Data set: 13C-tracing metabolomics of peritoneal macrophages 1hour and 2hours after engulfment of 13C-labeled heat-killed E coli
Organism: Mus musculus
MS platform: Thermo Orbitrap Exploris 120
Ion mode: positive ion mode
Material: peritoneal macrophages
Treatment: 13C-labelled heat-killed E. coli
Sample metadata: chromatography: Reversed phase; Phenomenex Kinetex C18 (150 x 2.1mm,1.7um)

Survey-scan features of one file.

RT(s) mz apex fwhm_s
41 230.096 2.0e5 2
41 249.156 1.7e5 2
41 116.995 8.1e4 7
41 403.968 7.6e4 2
41 86.060 6.7e4 4
41 533.016 6.6e4 2
41 158.154 6.5e4 2
41 159.076 5.7e4 6
41 682.064 5.4e4 2
42 316.078 2.3e5 4
42 171.149 2.1e5 59
42 74.060 1.4e5 6
42 660.083 1.2e5 9
42 140.011 1.1e5 5
42 78.770 1.0e5 5
42 310.113 6.7e4 3
42 134.027 6.4e4 4
42 174.957 8.5e4 3
42 100.989 7.6e4 2
42 116.034 7.2e4 2
42 83.060 6.8e4 11
42 217.082 6.1e4 5
42 140.995 5.6e4 4
42 102.034 2.3e5 2
42 175.031 1.3e5 2
42 471.024 1.0e5 2
42 290.087 7.7e4 3
42 203.103 7.0e4 2
42 238.952 5.6e4 6
42 148.060 9.4e5 1
42 443.986 5.6e5 4
42 381.986 4.1e5 3
42 236.957 1.5e5 4
42 350.015 8.5e4 5
42 259.021 5.6e4 4
43 355.011 1.5e5 7
43 255.232 1.1e5 63
43 102.055 8.6e4 5
43 74.096 8.0e4 10
43 252.944 6.4e4 8
43 284.134 6.2e4 5
43 275.935 5.4e4 3
43 560.079 3.6e5 5
43 294.096 8.2e5 4
43 73.275 3.5e5 5
43 310.098 3.0e5 4
43 315.089 1.6e5 7
43 383.983 1.4e5 4
43 428.037 1.3e5 11
43 357.008 9.5e4 5
43 285.917 5.8e4 8
43 309.089 5.5e4 3
43 143.082 5.3e4 5
43 160.060 7.8e5 5
43 187.000 5.1e5 7
43 349.018 4.9e5 7
43 347.013 4.8e5 11
43 310.087 2.2e5 4
43 302.019 1.8e5 10
43 600.182 1.3e5 4
43 218.984 1.1e5 5
43 177.958 9.9e4 5
43 114.055 7.1e4 11
43 532.003 7.1e4 7
43 280.097 6.4e4 8
44 99.512 1.0e6 2
44 111.020 7.3e5 2
44 247.093 5.1e5 5
44 315.069 1.9e5 6
44 187.071 1.8e5 5
44 639.104 1.6e5 5
44 195.968 1.4e5 5
44 429.022 1.3e5 4
44 313.108 1.1e5 4
44 674.077 7.4e4 3
44 251.070 7.1e4 4
44 175.533 6.8e4 4
44 119.001 6.0e4 2
44 202.078 1.1e6 24
44 189.123 8.1e5 5
44 146.027 6.3e5 5
44 141.114 3.0e5 11
44 331.045 1.7e5 7
44 158.037 1.2e5 6
44 930.191 7.9e4 4
44 256.103 7.2e4 5
44 115.076 6.7e4 7
44 297.108 5.8e4 5
44 758.059 5.3e4 3
44 189.087 9.5e5 6
44 317.056 2.4e5 6
44 168.983 1.6e5 6
44 170.096 1.3e5 61
44 311.102 1.2e5 4
44 111.522 9.1e4 1
44 102.092 7.7e4 11
44 288.004 7.2e4 7
44 166.528 6.6e4 4
44 638.101 6.4e5 5
44 133.032 5.8e5 4
